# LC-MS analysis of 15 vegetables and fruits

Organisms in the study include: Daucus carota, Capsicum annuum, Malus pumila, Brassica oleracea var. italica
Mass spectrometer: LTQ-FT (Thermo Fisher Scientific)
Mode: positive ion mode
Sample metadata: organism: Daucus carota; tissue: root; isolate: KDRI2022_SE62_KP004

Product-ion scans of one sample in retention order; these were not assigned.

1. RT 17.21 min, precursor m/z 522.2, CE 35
peaks = [(288.8,46),(298.5,29),(300.1,66),(313.2,27),(325.2,98),(342.9,100),(370.8,43),(393.0,28),(407.3,90),(416.8,50),(469.1,43),(478.6,48),(503.9,94),(505.0,62)]

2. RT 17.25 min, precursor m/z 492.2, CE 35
peaks = [(149.9,100),(288.4,6),(312.7,9),(318.7,5),(325.0,6),(342.9,5),(363.2,21),(382.5,5),(402.2,5),(456.7,6),(460.2,9),(472.1,4),(474.1,16),(481.0,5)]

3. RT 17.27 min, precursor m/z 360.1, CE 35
peaks = [(127.7,15),(180.8,21),(199.0,31),(258.4,9),(271.0,24),(285.0,8),(290.1,27),(308.0,14),(314.8,13),(325.3,40),(325.9,100),(343.0,56),(344.0,66),(352.8,14)]

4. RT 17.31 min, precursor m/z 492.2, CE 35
peaks = [(148.1,5),(150.0,100),(260.9,3),(295.3,4),(329.1,9),(343.2,10),(363.0,5),(368.9,4),(428.4,4),(447.1,14),(474.4,10)]

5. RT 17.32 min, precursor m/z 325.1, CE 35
peaks = [(212.1,4),(268.1,100),(269.1,22),(288.9,5)]

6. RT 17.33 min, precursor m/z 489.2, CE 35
peaks = [(146.9,37),(156.0,9),(164.3,9),(245.3,11),(327.2,9),(339.0,10),(350.0,14),(351.2,13),(354.0,8),(356.1,31),(367.1,20),(368.1,100),(399.4,13),(471.0,15)]

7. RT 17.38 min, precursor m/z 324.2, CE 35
peaks = [(268.1,100)]

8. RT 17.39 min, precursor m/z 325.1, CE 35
peaks = [(268.1,100),(269.1,23),(289.1,4)]

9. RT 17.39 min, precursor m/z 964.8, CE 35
peaks = [(415.5,100)]

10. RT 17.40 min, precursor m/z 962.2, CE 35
peaks = [(633.2,100),(925.8,51)]

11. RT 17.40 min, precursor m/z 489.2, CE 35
peaks = [(146.8,30),(212.9,59),(244.8,25),(257.3,28),(309.0,47),(349.9,100),(360.1,28),(366.9,32),(367.9,84),(390.9,40),(424.7,49),(453.2,68),(468.8,26),(470.7,32)]

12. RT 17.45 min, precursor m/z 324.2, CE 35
peaks = [(212.0,4),(268.1,100)]

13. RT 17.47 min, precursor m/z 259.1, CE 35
peaks = [(129.9,100),(241.1,5)]

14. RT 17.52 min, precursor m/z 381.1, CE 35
peaks = [(200.9,60),(219.0,100),(242.8,11),(246.8,6),(250.9,18),(290.6,9),(308.5,7),(319.1,11),(334.1,8),(335.1,20),(337.1,13),(345.1,11),(362.9,87),(371.9,14)]

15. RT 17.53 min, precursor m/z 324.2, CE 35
peaks = [(268.1,100)]

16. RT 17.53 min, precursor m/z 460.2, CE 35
peaks = [(163.0,19),(259.1,20),(272.3,29),(279.4,32),(280.1,58),(297.8,100),(309.1,29),(325.1,24),(331.0,29),(341.4,25),(361.9,56),(415.1,20),(416.2,31),(442.0,36)]

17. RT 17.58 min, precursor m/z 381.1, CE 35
peaks = [(200.9,93),(218.9,100),(247.2,8),(251.0,30),(252.4,6),(274.9,9),(291.0,12),(309.1,6),(319.1,15),(335.1,20),(336.3,14),(337.0,16),(345.2,12),(363.0,93)]

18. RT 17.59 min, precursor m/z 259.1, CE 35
peaks = [(129.9,100)]

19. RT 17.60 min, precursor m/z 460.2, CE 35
peaks = [(225.0,13),(233.8,11),(258.3,18),(280.1,100),(297.8,22),(322.0,11),(325.2,20),(330.9,26),(397.0,50),(398.0,27),(415.9,22),(418.8,19),(441.9,52),(443.1,17)]

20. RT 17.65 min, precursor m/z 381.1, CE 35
peaks = [(201.0,93),(203.0,9),(219.0,100),(250.9,18),(252.2,9),(264.1,5),(275.0,7),(277.1,6),(299.2,6),(319.1,7),(321.0,6),(335.1,18),(336.7,22),(362.9,66)]

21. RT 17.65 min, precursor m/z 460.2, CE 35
peaks = [(133.2,13),(144.7,25),(163.0,13),(177.2,13),(280.3,25),(297.8,68),(331.1,26),(334.1,20),(343.1,13),(358.5,11),(362.0,100),(415.3,16),(416.3,42),(442.7,17)]

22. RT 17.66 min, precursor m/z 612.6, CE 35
peaks = [(235.2,10),(269.1,12),(291.1,27),(354.8,21),(367.8,9),(432.2,6),(463.4,21),(479.2,25),(479.8,30),(482.9,100),(547.5,22),(594.0,12),(595.0,33),(596.3,8)]

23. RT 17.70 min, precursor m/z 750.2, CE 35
peaks = [(277.8,19),(298.6,40),(384.2,44),(703.7,100),(705.9,32),(714.5,15)]

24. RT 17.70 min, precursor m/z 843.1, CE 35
peaks = [(653.1,77),(711.1,42),(824.2,100)]

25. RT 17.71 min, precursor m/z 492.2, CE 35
peaks = [(150.0,100),(294.7,7),(312.6,8),(343.2,4),(360.7,4),(363.1,18),(371.9,16),(394.0,3),(401.9,5),(413.1,11),(447.1,7),(462.1,6),(483.0,5)]

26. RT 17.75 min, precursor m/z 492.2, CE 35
peaks = [(150.0,100),(205.2,4),(241.3,8),(295.2,11),(313.0,4),(314.1,8),(345.2,10),(363.0,28),(372.1,14),(394.3,9),(402.0,8),(447.3,6),(456.8,9),(474.4,7)]

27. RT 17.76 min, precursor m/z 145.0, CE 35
peaks = [(98.9,29),(126.8,100)]

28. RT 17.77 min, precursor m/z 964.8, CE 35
peaks = [(361.0,98),(788.8,50),(835.3,100),(866.6,32)]

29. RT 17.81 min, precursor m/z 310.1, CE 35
peaks = [(105.9,4),(118.0,7),(130.0,32),(139.9,4),(164.0,10),(171.0,4),(179.0,11),(180.0,7),(181.0,44),(235.0,13),(264.1,4),(269.0,4),(274.2,4),(291.9,100)]

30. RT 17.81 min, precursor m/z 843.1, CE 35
peaks = [(500.4,100),(599.0,27),(614.6,22),(638.5,40)]

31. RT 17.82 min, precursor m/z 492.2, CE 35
peaks = [(150.0,100),(161.8,6),(179.1,7),(187.3,7),(233.1,10),(273.2,8),(312.6,12),(324.7,17),(345.1,6),(363.1,59),(371.9,15),(394.2,12),(473.8,22),(477.4,5)]

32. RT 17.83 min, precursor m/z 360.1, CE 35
peaks = [(198.0,14),(199.1,27),(212.0,7),(264.5,6),(271.0,21),(290.0,24),(296.6,6),(314.9,12),(320.0,7),(323.4,6),(325.8,100),(333.2,13),(343.2,62),(344.1,43)]

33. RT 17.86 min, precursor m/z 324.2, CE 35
peaks = [(212.1,3),(268.1,100)]

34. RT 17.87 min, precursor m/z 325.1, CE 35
peaks = [(212.1,4),(268.1,100),(269.1,27)]

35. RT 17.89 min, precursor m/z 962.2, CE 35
peaks = [(781.3,100)]

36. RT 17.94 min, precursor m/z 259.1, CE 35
peaks = [(129.9,100)]

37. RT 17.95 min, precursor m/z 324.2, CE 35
peaks = [(212.1,4),(268.1,100)]

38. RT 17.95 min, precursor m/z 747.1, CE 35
peaks = [(443.1,60),(451.2,67),(470.1,77),(622.3,100)]

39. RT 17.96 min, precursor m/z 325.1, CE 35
peaks = [(212.1,4),(268.1,100),(269.2,22)]

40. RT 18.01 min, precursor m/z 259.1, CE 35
peaks = [(129.9,100)]

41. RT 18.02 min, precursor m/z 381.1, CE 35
peaks = [(201.0,100),(219.0,85),(251.1,19),(252.1,8),(264.2,13),(308.3,12),(320.9,10),(324.5,7),(334.4,10),(335.2,14),(337.0,6),(345.1,18),(351.6,7),(363.1,60)]

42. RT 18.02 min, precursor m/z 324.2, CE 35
peaks = [(212.1,4),(268.1,100)]

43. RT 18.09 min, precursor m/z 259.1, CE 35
peaks = [(129.9,100)]

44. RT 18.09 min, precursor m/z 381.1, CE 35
peaks = [(180.9,13),(200.9,100),(218.9,99),(234.1,21),(251.0,14),(264.0,8),(290.9,18),(305.2,8),(308.1,11),(315.0,10),(320.9,26),(334.4,22),(335.1,32),(363.0,99)]

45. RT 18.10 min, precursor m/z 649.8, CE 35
peaks = [(256.0,35),(274.7,41),(378.5,50),(450.7,21),(457.2,57),(503.3,37),(516.6,46),(520.9,32),(560.5,14),(561.7,42),(613.0,33),(631.8,100)]

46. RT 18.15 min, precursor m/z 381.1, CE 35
peaks = [(200.9,100),(215.2,5),(219.0,85),(234.0,8),(251.1,41),(252.1,13),(260.8,5),(264.1,16),(291.0,18),(335.1,21),(345.2,14),(361.2,8),(362.6,19),(363.3,19)]

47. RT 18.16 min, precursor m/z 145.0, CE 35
peaks = [(98.9,28),(126.8,100)]

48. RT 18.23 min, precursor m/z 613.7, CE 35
peaks = [(270.9,31),(306.5,36),(355.2,100),(432.0,32),(433.8,28),(484.2,42),(516.2,19),(566.7,8),(595.2,12),(596.1,9)]

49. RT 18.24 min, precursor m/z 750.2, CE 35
peaks = [(569.2,16),(652.3,81),(688.3,100)]

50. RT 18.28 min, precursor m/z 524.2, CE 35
peaks = [(164.9,13),(182.0,100),(394.9,8),(434.4,7)]

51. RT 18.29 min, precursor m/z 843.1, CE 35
peaks = [(599.6,45),(651.1,100)]

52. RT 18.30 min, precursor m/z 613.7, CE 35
peaks = [(269.1,39),(270.3,51),(355.0,11),(451.6,23),(484.3,100),(515.0,19),(532.2,21),(578.3,48),(596.2,55)]

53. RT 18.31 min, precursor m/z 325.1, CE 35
peaks = [(268.1,100),(269.2,24)]

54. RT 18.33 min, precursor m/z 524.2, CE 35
peaks = [(165.0,17),(181.9,100),(182.6,3),(343.9,10)]

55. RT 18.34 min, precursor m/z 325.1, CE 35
peaks = [(212.0,3),(268.1,100),(269.1,25),(288.8,4)]

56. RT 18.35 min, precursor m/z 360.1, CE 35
peaks = [(169.1,12),(199.0,18),(227.1,14),(231.9,14),(249.2,8),(271.0,21),(277.5,9),(289.8,14),(315.0,30),(324.6,11),(325.4,72),(326.1,66),(342.8,52),(343.8,100)]

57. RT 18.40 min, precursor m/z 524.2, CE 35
peaks = [(165.0,11),(182.0,100),(362.0,3)]

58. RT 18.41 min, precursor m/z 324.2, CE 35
peaks = [(212.1,3),(268.1,100)]

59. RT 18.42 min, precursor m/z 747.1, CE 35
peaks = [(240.9,19),(404.8,7),(567.0,100),(585.3,23),(648.8,64),(657.0,19),(685.1,49),(702.5,25),(712.5,25),(728.7,22)]

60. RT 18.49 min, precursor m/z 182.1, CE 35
peaks = [(135.9,26),(164.9,100)]

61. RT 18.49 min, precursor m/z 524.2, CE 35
peaks = [(165.0,25),(166.2,8),(182.0,96),(183.1,100),(238.9,7),(335.7,6),(345.0,7),(363.1,7),(396.0,23),(405.0,10),(420.0,5),(427.1,10),(507.4,8),(508.2,5)]

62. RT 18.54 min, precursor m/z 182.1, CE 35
peaks = [(136.0,25),(164.9,100)]

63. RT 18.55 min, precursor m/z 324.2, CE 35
peaks = [(212.0,3),(268.1,100)]

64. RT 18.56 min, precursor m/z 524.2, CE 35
peaks = [(164.9,11),(166.0,8),(181.9,100),(183.1,70),(320.8,4),(362.9,4),(466.4,5)]

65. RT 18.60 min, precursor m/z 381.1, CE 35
peaks = [(182.1,13),(200.9,100),(218.9,68),(234.7,9),(251.2,9),(264.1,7),(289.9,7),(308.1,14),(319.0,8),(334.7,22),(335.6,8),(353.1,8),(362.4,8),(363.1,41)]

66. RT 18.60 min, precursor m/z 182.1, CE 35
peaks = [(135.9,24),(164.9,100)]

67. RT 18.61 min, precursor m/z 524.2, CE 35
peaks = [(165.1,31),(166.0,7),(182.0,100),(182.9,56),(317.1,3),(427.1,4)]

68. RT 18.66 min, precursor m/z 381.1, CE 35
peaks = [(201.0,67),(219.1,100),(251.2,11),(251.9,7),(260.7,6),(263.9,16),(308.3,13),(319.2,7),(320.5,12),(335.1,22),(337.1,12),(344.1,10),(362.5,34),(363.2,32)]

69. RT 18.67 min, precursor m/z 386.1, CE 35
peaks = [(136.0,4),(165.0,17),(182.0,100)]

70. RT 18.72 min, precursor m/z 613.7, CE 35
peaks = [(355.0,10),(358.1,14),(396.6,9),(415.3,21),(450.9,10),(453.5,5),(483.9,15),(552.3,53),(595.2,17),(596.3,100)]

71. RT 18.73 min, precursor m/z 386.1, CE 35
peaks = [(135.9,5),(165.0,14),(181.9,100)]

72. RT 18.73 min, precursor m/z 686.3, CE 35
peaks = [(271.1,14),(288.9,11),(310.5,28),(324.8,43),(325.4,9),(327.1,19),(342.1,7),(342.8,5),(431.2,13),(523.8,100),(581.8,6)]

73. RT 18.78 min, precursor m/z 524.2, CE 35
peaks = [(164.9,14),(182.0,100)]

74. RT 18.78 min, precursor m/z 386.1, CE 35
peaks = [(135.9,6),(164.9,14),(182.0,100),(368.3,3)]

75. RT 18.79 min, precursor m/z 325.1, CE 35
peaks = [(212.0,3),(268.1,100),(269.2,20),(288.9,3)]

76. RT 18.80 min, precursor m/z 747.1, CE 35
peaks = [(474.3,24),(544.2,48),(567.5,100),(584.1,51),(584.9,46),(727.5,66)]

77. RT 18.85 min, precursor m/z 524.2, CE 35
peaks = [(165.0,17),(182.0,100)]

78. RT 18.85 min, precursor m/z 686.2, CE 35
peaks = [(267.4,3),(288.8,10),(324.9,15),(342.4,5),(343.1,8),(505.2,4),(523.9,100),(557.0,3)]

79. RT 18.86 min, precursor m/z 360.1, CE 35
peaks = [(146.9,7),(148.0,8),(164.9,15),(182.0,100),(214.9,11),(272.0,10),(281.1,37),(302.0,5),(316.0,17),(320.7,7),(326.8,14),(344.4,20),(345.1,7),(352.4,6)]

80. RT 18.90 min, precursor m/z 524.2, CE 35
peaks = [(164.9,15),(181.9,100)]

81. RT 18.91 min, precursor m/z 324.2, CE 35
peaks = [(212.1,3),(268.1,100)]

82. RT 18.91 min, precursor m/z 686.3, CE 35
peaks = [(271.1,9),(288.7,6),(307.3,12),(315.0,8),(325.0,33),(342.1,16),(342.9,15),(344.0,24),(445.1,5),(482.3,5),(505.7,35),(523.9,100),(642.1,14),(668.2,7)]

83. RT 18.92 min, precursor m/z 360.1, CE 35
peaks = [(148.0,8),(165.0,11),(181.9,100),(215.0,10),(263.0,6),(272.2,6),(281.2,25),(316.2,22),(321.6,5),(326.6,13),(343.9,17),(344.5,9),(345.1,15),(353.2,9)]

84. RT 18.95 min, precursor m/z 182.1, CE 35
peaks = [(135.9,26),(164.9,100)]

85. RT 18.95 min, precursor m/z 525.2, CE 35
peaks = [(147.9,4),(165.0,14),(165.9,7),(182.0,100),(183.0,74)]

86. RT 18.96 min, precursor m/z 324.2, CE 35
peaks = [(268.2,100)]

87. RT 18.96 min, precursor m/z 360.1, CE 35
peaks = [(136.0,4),(148.1,5),(164.8,7),(182.0,100),(187.0,3),(228.9,4),(245.2,5),(272.0,5),(281.1,27),(302.0,4),(316.1,18),(320.9,5),(344.2,10),(345.0,3)]

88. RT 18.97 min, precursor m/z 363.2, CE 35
peaks = [(136.0,5),(147.0,3),(165.0,19),(182.0,100),(183.1,5),(200.9,6),(234.0,4),(273.0,11),(281.6,3),(315.1,4),(344.9,15)]

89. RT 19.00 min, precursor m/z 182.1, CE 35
peaks = [(135.9,26),(164.9,100)]

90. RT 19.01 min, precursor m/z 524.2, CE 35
peaks = [(165.0,16),(166.0,12),(182.0,100),(183.0,64)]

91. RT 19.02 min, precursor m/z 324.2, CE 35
peaks = [(268.1,100)]
